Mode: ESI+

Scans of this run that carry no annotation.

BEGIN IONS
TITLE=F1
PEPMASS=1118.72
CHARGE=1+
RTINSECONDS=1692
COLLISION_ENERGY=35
840.27 80
868.53 53
928.76 47
1082.14 100
END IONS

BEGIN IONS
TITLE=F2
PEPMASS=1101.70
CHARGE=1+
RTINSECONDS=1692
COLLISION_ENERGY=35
339.15 5
485.27 15
486.26 7
607.31 9
647.33 26
665.29 100
891.42 8
892.27 5
970.52 5
1043.46 18
1083.54 24
END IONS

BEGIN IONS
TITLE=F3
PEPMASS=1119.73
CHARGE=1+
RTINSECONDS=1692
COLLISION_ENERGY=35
530.23 97
697.60 51
795.39 100
957.06 9
969.32 51
1063.08 39
1074.04 80
END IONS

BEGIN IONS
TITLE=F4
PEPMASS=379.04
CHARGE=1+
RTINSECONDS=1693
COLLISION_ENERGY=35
310.00 34
310.94 100
END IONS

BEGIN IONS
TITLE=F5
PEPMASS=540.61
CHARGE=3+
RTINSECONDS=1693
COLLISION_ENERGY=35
207.13 32
274.02 25
288.20 36
327.41 8
340.31 16
347.37 15
371.42 26
394.18 12
410.22 36
434.14 55
442.58 15
449.95 23
452.96 14
456.51 17
471.92 31
483.31 45
494.12 14
511.26 7
512.35 21
521.97 14
531.93 48
557.62 57
736.36 100
782.36 19
END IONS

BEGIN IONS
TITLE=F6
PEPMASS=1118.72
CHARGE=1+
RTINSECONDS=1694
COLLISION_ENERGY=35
607.63 38
794.34 71
862.37 100
1054.53 20
END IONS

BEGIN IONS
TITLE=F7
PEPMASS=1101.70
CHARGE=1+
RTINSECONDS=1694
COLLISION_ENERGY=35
339.24 6
485.28 16
486.28 9
514.33 4
607.29 9
647.34 29
665.24 100
891.40 8
892.47 7
970.44 5
1043.49 18
1083.60 30
END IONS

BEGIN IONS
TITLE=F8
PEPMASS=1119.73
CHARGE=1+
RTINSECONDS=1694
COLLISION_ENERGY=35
634.06 29
654.28 49
795.29 46
838.57 23
862.28 42
873.40 66
951.51 100
986.29 40
1057.78 75
1065.54 58
1073.43 50
END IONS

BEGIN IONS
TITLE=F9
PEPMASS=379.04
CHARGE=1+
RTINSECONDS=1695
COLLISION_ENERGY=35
309.99 31
311.06 100
END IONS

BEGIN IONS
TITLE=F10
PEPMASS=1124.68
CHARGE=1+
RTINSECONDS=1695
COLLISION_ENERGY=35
995.60 8
1038.70 4
1065.65 49
1066.59 100
1096.70 4
1105.65 10
1106.68 27
END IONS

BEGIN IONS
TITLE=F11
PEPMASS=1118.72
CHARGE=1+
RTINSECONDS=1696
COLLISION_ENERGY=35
962.95 100
989.19 45
END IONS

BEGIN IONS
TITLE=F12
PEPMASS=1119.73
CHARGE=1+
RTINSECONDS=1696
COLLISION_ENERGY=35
377.18 26
686.18 17
734.41 20
888.17 5
907.73 23
935.60 29
988.38 26
990.17 29
1006.62 35
1078.59 100
1091.81 8
1101.17 7
END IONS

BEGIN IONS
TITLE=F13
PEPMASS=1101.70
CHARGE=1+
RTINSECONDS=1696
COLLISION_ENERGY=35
339.25 5
485.25 16
486.28 10
504.37 4
607.25 9
647.21 28
665.21 100
891.35 6
892.23 6
970.38 6
1043.30 18
1083.48 31
END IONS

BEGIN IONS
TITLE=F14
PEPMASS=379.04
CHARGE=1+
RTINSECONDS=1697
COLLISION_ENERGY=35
310.00 31
310.97 100
END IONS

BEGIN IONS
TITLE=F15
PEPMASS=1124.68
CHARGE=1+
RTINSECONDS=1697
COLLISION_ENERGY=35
994.51 5
995.64 7
1038.65 4
1065.63 58
1066.63 100
1105.65 14
1106.67 25
END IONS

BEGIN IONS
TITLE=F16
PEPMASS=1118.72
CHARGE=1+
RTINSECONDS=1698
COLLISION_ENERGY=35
499.45 10
649.57 23
668.48 15
672.54 18
794.55 42
881.20 22
930.39 100
990.20 53
1090.83 17
1100.80 23
END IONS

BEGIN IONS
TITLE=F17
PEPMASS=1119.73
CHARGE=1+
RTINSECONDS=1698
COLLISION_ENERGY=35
469.06 31
722.72 40
727.18 25
815.65 45
882.84 50
1033.52 36
1060.14 100
END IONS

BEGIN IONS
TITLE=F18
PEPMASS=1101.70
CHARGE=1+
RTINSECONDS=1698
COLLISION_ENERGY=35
485.28 14
486.15 8
607.36 10
647.26 27
665.28 100
891.31 5
892.30 7
970.56 5
1043.39 19
1083.65 28
END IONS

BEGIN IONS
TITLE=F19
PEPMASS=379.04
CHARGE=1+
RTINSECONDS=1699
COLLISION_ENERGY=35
310.15 41
311.02 100
END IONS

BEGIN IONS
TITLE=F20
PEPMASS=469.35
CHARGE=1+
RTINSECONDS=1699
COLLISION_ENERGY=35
209.34 9
230.89 5
231.55 11
245.33 10
310.07 5
313.07 21
340.05 7
347.02 25
352.17 12
357.19 8
369.04 10
371.24 11
377.45 50
388.20 10
395.33 19
395.96 8
406.10 9
410.26 15
413.11 23
414.03 25
416.19 13
419.63 18
422.61 15
423.48 10
434.58 11
440.32 7
451.20 100
452.22 28
459.96 26
467.16 25
END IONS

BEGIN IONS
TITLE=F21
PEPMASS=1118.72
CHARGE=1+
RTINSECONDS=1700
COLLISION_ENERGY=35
740.70 57
837.18 15
920.06 41
986.00 8
1003.09 79
1060.32 84
1072.52 12
1077.83 50
1084.73 100
END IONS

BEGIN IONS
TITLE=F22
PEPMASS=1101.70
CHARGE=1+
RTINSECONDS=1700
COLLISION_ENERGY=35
339.26 6
485.23 18
486.21 7
607.34 10
632.24 5
647.26 30
665.22 100
891.33 7
892.36 6
970.38 4
988.49 5
1043.40 22
1083.60 26
END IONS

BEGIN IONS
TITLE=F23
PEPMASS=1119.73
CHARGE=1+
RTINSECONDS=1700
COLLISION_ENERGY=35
990.53 37
992.22 83
992.92 100
1004.26 85
1072.34 41
1091.87 58
1101.36 34
END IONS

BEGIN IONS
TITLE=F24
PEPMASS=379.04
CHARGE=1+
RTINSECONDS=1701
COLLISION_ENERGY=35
309.91 32
310.91 100
END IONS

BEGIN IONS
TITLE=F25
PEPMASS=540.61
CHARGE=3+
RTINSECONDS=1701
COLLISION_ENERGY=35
289.39 18
310.33 11
311.16 11
327.61 7
366.26 15
378.55 15
406.63 15
409.00 5
422.07 28
427.23 18
449.29 15
459.07 12
471.87 14
477.35 6
486.09 54
491.15 24
512.35 35
520.00 10
523.06 55
680.29 7
703.24 15
736.38 100
793.49 35
END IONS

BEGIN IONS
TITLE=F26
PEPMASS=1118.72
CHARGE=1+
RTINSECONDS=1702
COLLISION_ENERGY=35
837.43 100
862.04 8
909.88 9
937.96 33
955.83 8
1060.80 36
1074.65 16
1090.95 7
1100.49 8
END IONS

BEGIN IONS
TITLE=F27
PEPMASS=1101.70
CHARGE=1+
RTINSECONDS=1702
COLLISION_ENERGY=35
339.18 7
372.32 4
485.26 21
486.14 6
607.38 9
647.34 26
665.22 100
745.33 4
891.44 6
892.47 7
970.39 5
1043.42 17
1083.63 29
END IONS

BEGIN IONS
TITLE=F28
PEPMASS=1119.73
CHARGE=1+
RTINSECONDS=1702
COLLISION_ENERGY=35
521.27 29
812.04 13
859.30 27
887.97 33
1079.76 100
1091.55 11
1099.00 26
END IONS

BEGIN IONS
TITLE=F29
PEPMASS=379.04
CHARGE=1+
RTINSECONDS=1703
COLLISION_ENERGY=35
309.97 33
310.96 100
END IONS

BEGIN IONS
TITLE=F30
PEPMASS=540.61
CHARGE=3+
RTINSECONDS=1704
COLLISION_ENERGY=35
260.07 5
315.04 5
482.64 6
489.43 9
491.20 9
503.94 4
522.81 7
523.57 8
525.70 27
642.42 4
679.78 14
736.63 100
985.48 5
END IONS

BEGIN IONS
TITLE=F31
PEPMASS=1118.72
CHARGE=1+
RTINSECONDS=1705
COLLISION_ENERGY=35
642.01 100
749.30 29
793.42 12
795.66 44
840.48 13
912.77 21
1020.05 82
1074.79 41
1091.47 50
END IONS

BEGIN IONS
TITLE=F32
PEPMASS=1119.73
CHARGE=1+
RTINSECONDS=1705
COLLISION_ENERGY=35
637.48 26
739.17 8
810.56 21
845.63 26
877.34 15
878.64 44
952.12 14
957.15 16
989.78 10
1024.06 100
1055.21 46
1101.56 79
END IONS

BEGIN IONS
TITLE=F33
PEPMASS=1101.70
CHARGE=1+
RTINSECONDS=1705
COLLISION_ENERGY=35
339.34 5
485.23 14
486.31 9
504.32 5
607.22 7
647.24 30
665.28 100
891.32 6
892.37 9
970.55 8
988.45 7
1043.51 22
1083.55 33
END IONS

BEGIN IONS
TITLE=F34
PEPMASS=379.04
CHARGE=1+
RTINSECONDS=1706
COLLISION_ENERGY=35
309.92 34
310.93 100
END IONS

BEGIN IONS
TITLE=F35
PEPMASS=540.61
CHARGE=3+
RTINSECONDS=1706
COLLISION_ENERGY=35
474.86 6
482.70 9
491.66 10
497.81 5
525.82 21
574.90 7
736.61 100
END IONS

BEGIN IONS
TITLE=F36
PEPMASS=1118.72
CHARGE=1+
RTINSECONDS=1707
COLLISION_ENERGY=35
647.38 35
648.20 91
952.60 100
971.50 42
1074.46 19
1086.97 89
1091.70 42
1102.44 26
END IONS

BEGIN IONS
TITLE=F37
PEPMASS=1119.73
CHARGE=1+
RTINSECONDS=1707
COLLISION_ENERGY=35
587.14 46
729.63 72
744.54 80
812.47 41
833.46 39
849.20 58
877.54 100
990.51 74
1045.69 34
1075.58 12
1101.35 63
END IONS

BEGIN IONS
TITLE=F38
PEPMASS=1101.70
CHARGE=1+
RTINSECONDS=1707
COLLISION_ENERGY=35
485.28 21
486.26 6
504.28 6
607.29 11
647.30 33
665.24 100
891.42 8
892.44 7
970.37 8
1043.42 17
1083.69 33
END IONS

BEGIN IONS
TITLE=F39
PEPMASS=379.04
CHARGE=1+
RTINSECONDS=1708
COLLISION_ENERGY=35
310.08 39
310.97 100
END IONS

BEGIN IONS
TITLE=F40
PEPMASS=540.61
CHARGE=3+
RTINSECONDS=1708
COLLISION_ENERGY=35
159.31 13
214.33 17
227.64 12
309.14 12
360.81 8
377.96 15
396.28 11
442.16 19
443.30 19
449.11 8
461.08 9
462.28 5
477.06 33
482.21 100
491.22 8
497.87 9
507.44 30
512.00 31
522.14 5
522.95 31
524.38 24
531.60 17
704.41 25
736.14 69
736.96 25
808.15 10
1065.57 10
END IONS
